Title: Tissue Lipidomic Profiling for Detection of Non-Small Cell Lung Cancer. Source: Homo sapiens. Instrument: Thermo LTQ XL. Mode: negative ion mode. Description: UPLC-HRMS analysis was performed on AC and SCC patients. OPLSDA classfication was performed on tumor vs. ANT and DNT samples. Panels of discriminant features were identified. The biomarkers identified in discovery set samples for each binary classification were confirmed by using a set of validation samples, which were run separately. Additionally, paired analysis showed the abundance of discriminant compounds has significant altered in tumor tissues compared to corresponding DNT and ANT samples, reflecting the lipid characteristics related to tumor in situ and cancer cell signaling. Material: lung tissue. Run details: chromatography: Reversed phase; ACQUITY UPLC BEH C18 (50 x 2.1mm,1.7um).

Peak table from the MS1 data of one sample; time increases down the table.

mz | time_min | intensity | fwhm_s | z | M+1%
163.0251 | 14.38 | 2.0e5 | 52 | - | -
173.6603 | 14.38 | 1.7e5 | 8 | - | -
775.5510 | 14.38 | 1.2e5 | 10 | - | -
108.0189 | 14.38 | 1.1e5 | 24 | - | -
847.6614 | 14.38 | 1.0e5 | 7 | - | -
173.9111 | 14.38 | 1.0e5 | 8 | - | -
1004.7701 | 14.38 | 9.7e4 | 22 | - | -
157.0396 | 14.38 | 8.8e4 | 45 | - | -
1119.8990 | 14.38 | 7.2e4 | 17 | - | -
221.1542 | 14.38 | 6.7e4 | 95 | - | -
121.0030 | 14.38 | 6.7e4 | 66 | - | -
241.0562 | 14.38 | 6.6e4 | 17 | - | -
722.6314 | 14.38 | 6.2e4 | 7 | - | -
149.9934 | 14.38 | 5.5e4 | 20 | - | -
868.6053 | 14.38 | 5.4e4 | 9 | - | -
808.6146 | 14.40 | 3.1e5 | 12 | 1 | 58
986.7590 | 14.40 | 1.6e5 | 9 | 1 | 69
802.6319 | 14.40 | 7.9e4 | 6 | - | -
837.6988 | 14.40 | 7.4e4 | 8 | - | -
226.0365 | 14.40 | 6.9e4 | 11 | - | -
691.6371 | 14.40 | 6.2e4 | 8 | - | -
150.0298 | 14.40 | 5.4e4 | 33 | - | -
196.0508 | 14.40 | 5.1e4 | 59 | - | -
694.6879 | 14.42 | 2.9e5 | 7 | - | -
139.0058 | 14.42 | 2.4e5 | 37 | - | -
1060.7680 | 14.42 | 1.5e5 | 11 | - | -
181.0778 | 14.42 | 9.0e4 | 26 | - | -
726.6620 | 14.42 | 8.6e4 | 10 | - | -
174.0300 | 14.42 | 8.3e4 | 39 | - | -
826.5117 | 14.42 | 7.8e4 | 11 | - | -
798.6389 | 14.42 | 6.8e4 | 11 | - | -
421.2267 | 14.42 | 5.8e4 | 9 | - | -
213.0773 | 14.42 | 5.1e4 | 11 | - | -
896.6377 | 14.44 | 1.5e5 | 9 | 1 | 47
1170.7673 | 14.44 | 1.2e5 | 6 | - | -
724.6468 | 14.44 | 9.9e4 | 19 | - | -
340.1298 | 14.44 | 8.9e4 | 51 | - | -
235.9258 | 14.44 | 6.6e4 | 149 | - | -
179.0349 | 14.44 | 5.4e4 | 11 | - | -
884.7205 | 14.46 | 2.9e5 | 6 | - | -
900.6705 | 14.46 | 2.5e5 | 12 | 1 | 54
189.0074 | 14.46 | 1.8e5 | 79 | - | -
532.9256 | 14.46 | 1.2e5 | 110 | - | -
181.0791 | 14.46 | 1.1e5 | 32 | - | -
878.6996 | 14.46 | 8.1e4 | 15 | - | -
225.0413 | 14.46 | 5.6e4 | 15 | - | -
780.6343 | 14.46 | 5.3e4 | 11 | - | -
156.0299 | 14.46 | 4.9e4 | 8 | - | -
118.0397 | 14.48 | 1.4e5 | 138 | - | -
160.0142 | 14.48 | 6.6e4 | 60 | - | -
962.7543 | 14.48 | 6.3e4 | 10 | - | -
756.6719 | 14.48 | 6.2e4 | 11 | - | -
173.0348 | 14.48 | 6.2e4 | 36 | - | -
161.0095 | 14.48 | 6.1e4 | 99 | - | -
182.8607 | 14.48 | 5.4e4 | 7 | - | -
666.6396 | 14.50 | 7.9e4 | 7 | - | -
369.1211 | 14.50 | 5.8e4 | 46 | - | -
250.1447 | 14.50 | 5.5e4 | 70 | - | -
136.0392 | 14.50 | 5.5e4 | 25 | - | -
184.0508 | 14.52 | 9.5e4 | 72 | - | -
176.0456 | 14.52 | 8.1e4 | 57 | - | -
189.0409 | 14.52 | 5.8e4 | 34 | - | -
714.6465 | 14.55 | 2.4e5 | 10 | 1 | 32
1085.7810 | 14.55 | 1.5e5 | 10 | 1 | 66
689.6201 | 14.55 | 8.3e4 | 15 | - | -
211.0618 | 14.55 | 6.0e4 | 41 | - | -
134.8641 | 14.55 | 6.0e4 | 10 | - | -
213.0411 | 14.55 | 5.0e4 | 10 | - | -
902.7209 | 14.57 | 1.2e5 | 12 | - | -
110.0234 | 14.57 | 7.2e4 | 34 | - | -
196.0620 | 14.57 | 7.0e4 | 62 | - | -
240.0589 | 14.57 | 6.5e4 | 7 | - | -
139.0137 | 14.57 | 5.6e4 | 18 | - | -
698.6228 | 14.59 | 3.3e5 | 8 | 1 | 42
876.7109 | 14.59 | 1.9e5 | 6 | 1 | 45
197.0660 | 14.59 | 1.0e5 | 118 | - | -
700.9089 | 14.59 | 7.8e4 | 78 | - | -
980.7700 | 14.59 | 7.1e4 | 14 | 1 | 66
159.0189 | 14.59 | 5.5e4 | 24 | - | -
151.0502 | 14.59 | 5.2e4 | 38 | - | -
838.6692 | 14.61 | 5.0e5 | 9 | 1 | 57
725.6424 | 14.61 | 4.1e5 | 8 | 1 | 36
778.5509 | 14.61 | 2.4e5 | 25 | 1 | 46
1154.7721 | 14.61 | 5.5e4 | 9 | - | -
740.6773 | 14.63 | 1.2e5 | 14 | 1 | 69
786.6391 | 14.63 | 1.2e5 | 9 | 1 | 63
791.5609 | 14.63 | 8.8e4 | 18 | - | -
158.0713 | 14.63 | 6.3e4 | 40 | - | -
710.6150 | 14.65 | 8.0e4 | 26 | - | -
182.0461 | 14.65 | 7.8e4 | 65 | - | -
159.9746 | 14.65 | 7.8e4 | 40 | - | -
104.0240 | 14.65 | 6.1e4 | 48 | - | -
1061.7795 | 14.67 | 1.2e5 | 17 | 1 | 69
174.0663 | 14.67 | 6.9e4 | 62 | - | -
206.8502 | 14.67 | 5.5e4 | 16 | - | -
106.0397 | 14.69 | 1.4e5 | 183 | - | -
547.1463 | 14.69 | 1.3e5 | 31 | - | -
407.1690 | 14.69 | 6.8e4 | 35 | - | -
1180.7921 | 14.69 | 5.9e4 | 16 | - | -
680.6569 | 14.71 | 4.7e5 | 7 | 1 | 54
145.0509 | 14.71 | 1.4e5 | 68 | - | -
814.6647 | 14.71 | 1.0e5 | 14 | 1 | 46
959.7330 | 14.71 | 9.0e4 | 6 | - | -
918.7185 | 14.71 | 9.0e4 | 8 | - | -
199.0617 | 14.71 | 8.0e4 | 60 | - | -
134.8639 | 14.71 | 5.4e4 | 18 | - | -
988.7750 | 14.73 | 1.3e5 | 14 | 1 | 65
748.6441 | 14.73 | 6.4e4 | 9 | - | -
201.0772 | 14.73 | 5.2e4 | 25 | - | -
115.0387 | 14.73 | 4.9e4 | 58 | - | -
131.0353 | 14.76 | 1.3e5 | 48 | - | -
1026.7758 | 14.76 | 1.1e5 | 15 | 1 | 60
164.0456 | 14.76 | 6.5e4 | 53 | - | -
158.9744 | 14.78 | 5.2e5 | 43 | - | -
115.9194 | 14.78 | 3.4e5 | 43 | - | -
100.9322 | 14.78 | 9.3e4 | 41 | - | -
135.0552 | 14.78 | 7.0e4 | 82 | - | -
354.9518 | 14.78 | 4.9e4 | 22 | - | -
175.0504 | 14.78 | 4.9e4 | 24 | - | -
469.9865 | 14.78 | 4.9e4 | 32 | - | -
711.6702 | 14.78 | 4.7e4 | 7 | - | -
204.9396 | 14.80 | 5.4e4 | 36 | - | -
938.7589 | 14.80 | 5.1e4 | 7 | - | -
964.7754 | 14.80 | 4.7e4 | 8 | - | -
739.6577 | 14.82 | 3.1e5 | 8 | 1 | 53
143.0353 | 14.82 | 1.3e5 | 66 | - | -
112.9881 | 14.82 | 7.6e4 | 15 | - | -
985.7976 | 14.82 | 7.2e4 | 7 | - | -
1011.8141 | 14.82 | 6.2e4 | 10 | - | -
447.0701 | 14.82 | 5.0e4 | 17 | - | -
225.0125 | 14.84 | 2.3e5 | 53 | - | -
804.5748 | 14.84 | 2.0e5 | 8 | 1 | 47
212.9102 | 14.84 | 7.5e4 | 32 | - | -
442.1205 | 14.84 | 5.4e4 | 17 | - | -
201.0410 | 14.84 | 4.7e4 | 57 | - | -
168.9884 | 14.84 | 4.7e4 | 38 | - | -
221.0822 | 14.84 | 4.6e4 | 59 | - | -
109.0394 | 14.86 | 2.3e5 | 125 | - | -
180.9721 | 14.86 | 1.6e5 | 39 | - | -
147.0553 | 14.86 | 8.4e4 | 88 | - | -
226.9780 | 14.86 | 7.9e4 | 32 | - | -
360.9543 | 14.86 | 6.0e4 | 15 | - | -
278.0394 | 14.86 | 5.3e4 | 22 | - | -
255.9292 | 14.86 | 4.9e4 | 29 | - | -
117.0183 | 14.86 | 4.9e4 | 29 | - | -
150.0298 | 14.86 | 4.7e4 | 28 | - | -
206.9722 | 14.88 | 3.4e5 | 394 | - | -
532.1776 | 14.88 | 9.9e4 | 46 | - | -
355.9524 | 14.88 | 8.5e4 | 22 | - | -
415.1096 | 14.88 | 8.4e4 | 25 | - | -
116.9195 | 14.88 | 6.9e4 | 44 | - | -
289.0556 | 14.88 | 6.2e4 | 44 | - | -
221.0463 | 14.88 | 5.9e4 | 79 | - | -
198.0665 | 14.88 | 5.3e4 | 133 | - | -
150.0185 | 14.88 | 4.7e4 | 20 | - | -
130.0398 | 14.90 | 2.5e5 | 185 | - | -
142.0399 | 14.90 | 2.3e5 | 101 | - | -
501.0920 | 14.90 | 2.1e5 | 22 | 1 | 29
156.0557 | 14.90 | 1.5e5 | 163 | - | -
132.0555 | 14.90 | 1.4e5 | 97 | - | -
197.9625 | 14.90 | 1.0e5 | 26 | - | -
195.0668 | 14.90 | 9.8e4 | 59 | - | -
159.0553 | 14.90 | 7.5e4 | 160 | - | -
183.0039 | 14.90 | 5.7e4 | 14 | - | -
212.0460 | 14.90 | 5.2e4 | 31 | - | -
512.9906 | 14.90 | 5.2e4 | 8 | - | -
426.1257 | 14.92 | 3.0e5 | 32 | 1 | 23
341.1263 | 14.92 | 2.5e5 | 52 | - | -
523.0895 | 14.92 | 1.4e5 | 26 | - | -
146.9648 | 14.92 | 1.4e5 | 18 | - | -
445.0733 | 14.92 | 1.3e5 | 32 | - | -
262.7689 | 14.92 | 1.0e5 | 17 | - | -
266.0881 | 14.92 | 9.1e4 | 53 | - | -
683.2260 | 14.92 | 8.8e4 | 26 | - | -
112.9884 | 14.92 | 7.7e4 | 16 | - | -
195.0243 | 14.92 | 7.5e4 | 25 | - | -
200.0459 | 14.92 | 6.2e4 | 57 | - | -
114.9885 | 14.92 | 6.0e4 | 29 | - | -
154.9727 | 14.92 | 4.9e4 | 12 | - | -
736.1377 | 14.92 | 4.7e4 | 18 | - | -
387.0888 | 14.92 | 4.6e4 | 53 | - | -
410.1001 | 14.92 | 4.6e4 | 12 | - | -
470.1265 | 14.94 | 3.6e5 | 41 | 1 | 17
134.0348 | 14.94 | 2.5e5 | 139 | - | -
239.0282 | 14.94 | 1.3e5 | 41 | - | -
174.8279 | 14.94 | 1.2e5 | 14 | - | -
159.0665 | 14.94 | 1.1e5 | 132 | - | -
725.6858 | 14.94 | 9.7e4 | 14 | - | -
465.9739 | 14.94 | 7.9e4 | 24 | - | -
264.7668 | 14.94 | 7.5e4 | 10 | - | -
188.0457 | 14.94 | 7.4e4 | 59 | - | -
168.0558 | 14.94 | 6.3e4 | 84 | - | -
862.6862 | 14.94 | 6.2e4 | 20 | 1 | 68
225.0412 | 14.94 | 5.1e4 | 13 | - | -
357.9530 | 14.94 | 5.1e4 | 11 | - | -
538.1140 | 14.94 | 5.0e4 | 17 | - | -
213.0411 | 14.94 | 4.9e4 | 16 | - | -
129.9745 | 14.94 | 4.8e4 | 8 | - | -
516.9890 | 14.94 | 4.8e4 | 12 | - | -
210.0778 | 14.94 | 4.6e4 | 19 | - | -
